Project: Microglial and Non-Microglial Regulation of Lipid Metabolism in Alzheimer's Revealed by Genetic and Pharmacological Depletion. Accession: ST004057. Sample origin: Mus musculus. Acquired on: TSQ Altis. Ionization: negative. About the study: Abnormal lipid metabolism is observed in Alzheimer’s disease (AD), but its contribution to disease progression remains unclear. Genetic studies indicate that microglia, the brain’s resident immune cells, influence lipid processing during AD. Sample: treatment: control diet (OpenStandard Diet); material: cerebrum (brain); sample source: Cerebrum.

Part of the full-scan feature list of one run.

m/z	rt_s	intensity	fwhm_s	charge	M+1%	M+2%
992.1	28	3.5e4	7	-	-	-
909.0	28	3.1e4	7	-	-	-
958.7	28	3.0e4	22	-	-	-
988.8	28	2.9e4	8	-	-	-
941.1	28	2.6e4	15	-	-	-
962.0	28	1.6e4	4	-	-	-
710.3	29	7.6e4	32	-	-	-
862.9	29	6.8e4	5	-	-	-
603.0	29	6.7e4	10	-	-	-
849.6	29	6.7e4	20	-	-	-
700.1	29	6.2e4	10	-	-	-
621.9	29	5.5e4	14	-	-	-
732.2	29	5.4e4	3	-	-	-
683.5	29	5.3e4	12	-	-	-
716.2	29	4.7e4	6	-	-	-
982.8	29	3.5e4	8	-	-	-
993.9	29	3.5e4	8	1	96	-
989.9	29	3.4e4	24	1	80	-
754.3	30	8.3e4	6	-	-	-
693.1	30	8.1e4	9	-	-	-
793.5	30	7.2e4	22	-	-	-
676.1	30	6.2e4	6	-	-	-
622.8	30	5.7e4	14	-	-	-
615.8	30	5.5e4	26	-	-	-
851.7	30	5.2e4	15	-	-	-
843.5	30	5.0e4	7	-	-	-
784.7	30	5.0e4	10	-	-	-
855.6	30	4.5e4	10	-	-	-
633.2	30	4.5e4	16	-	-	-
825.5	30	4.4e4	18	-	-	-
643.8	30	4.2e4	8	-	-	-
955.5	30	4.1e4	14	-	-	-
914.6	30	3.7e4	14	-	-	-
913.2	30	3.4e4	18	-	-	-
985.8	30	3.4e4	10	-	-	-
975.7	30	3.3e4	6	-	-	-
700.7	30	8.9e4	4	-	-	-
846.6	30	6.3e4	22	-	-	-
722.1	30	6.2e4	37	-	-	-
844.2	30	6.2e4	10	-	-	-
756.4	30	5.7e4	7	-	-	-
662.7	30	5.6e4	15	-	-	-
765.6	30	5.5e4	9	-	-	-
660.7	30	5.2e4	14	-	-	-
617.9	30	4.7e4	4	-	-	-
891.6	30	4.5e4	30	-	-	-
642.2	30	4.4e4	12	-	-	-
803.3	30	4.1e4	9	-	-	-
928.9	30	3.9e4	12	-	-	-
652.1	30	3.6e4	10	-	-	-
689.5	30	3.6e4	5	-	-	-
923.3	30	3.5e4	14	-	-	-
868.0	30	3.5e4	10	-	-	-
901.2	30	3.3e4	10	-	-	-
908.2	30	3.1e4	12	-	-	-
902.4	30	3.1e4	10	-	-	-
811.2	31	6.1e4	11	-	-	-
610.8	31	5.5e4	20	-	-	-
888.1	31	5.1e4	10	-	-	-
702.2	31	4.9e4	9	-	-	-
892.8	31	4.5e4	9	-	-	-
895.0	31	4.2e4	3	-	-	-
971.9	31	3.7e4	4	-	-	-
922.3	31	3.5e4	16	-	-	-
973.8	31	3.4e4	20	-	-	-
930.8	31	3.4e4	16	-	-	-
903.9	31	3.2e4	10	-	-	-
828.3	31	3.1e4	4	-	-	-
998.5	31	2.9e4	11	-	-	-
945.3	31	2.8e4	6	-	-	-
970.1	31	2.3e4	6	-	-	-
678.1	32	1.2e5	5	-	-	-
800.3	32	5.3e4	4	1	73	-
731.5	32	4.8e4	10	-	-	-
643.2	32	4.6e4	5	-	-	-
941.9	32	4.5e4	16	-	-	-
798.8	32	4.5e4	11	-	-	-
717.3	32	4.1e4	6	-	-	-
966.0	32	3.6e4	14	-	-	-
932.8	32	3.6e4	14	1	82	-
789.7	33	9.4e4	14	-	-	-
658.5	33	7.2e4	21	-	-	-
654.8	33	6.7e4	17	-	-	-
630.9	33	6.6e4	11	-	-	-
754.7	33	5.8e4	20	-	-	-
649.8	33	5.7e4	14	-	-	-
612.1	33	5.1e4	7	-	-	-
697.4	33	4.7e4	14	-	-	-
692.6	33	4.0e4	14	-	-	-
989.3	33	3.7e4	14	-	-	-
907.6	33	3.6e4	26	-	-	-
915.6	33	3.6e4	8	-	-	-
773.8	34	6.8e4	5	-	-	-
710.6	34	6.0e4	12	-	-	-
718.5	34	5.9e4	13	-	-	-
647.8	34	5.6e4	8	-	-	-
742.1	34	5.4e4	22	-	-	-
616.2	34	5.2e4	26	-	-	-
734.8	34	5.2e4	12	-	-	-
897.6	34	5.0e4	19	-	-	-
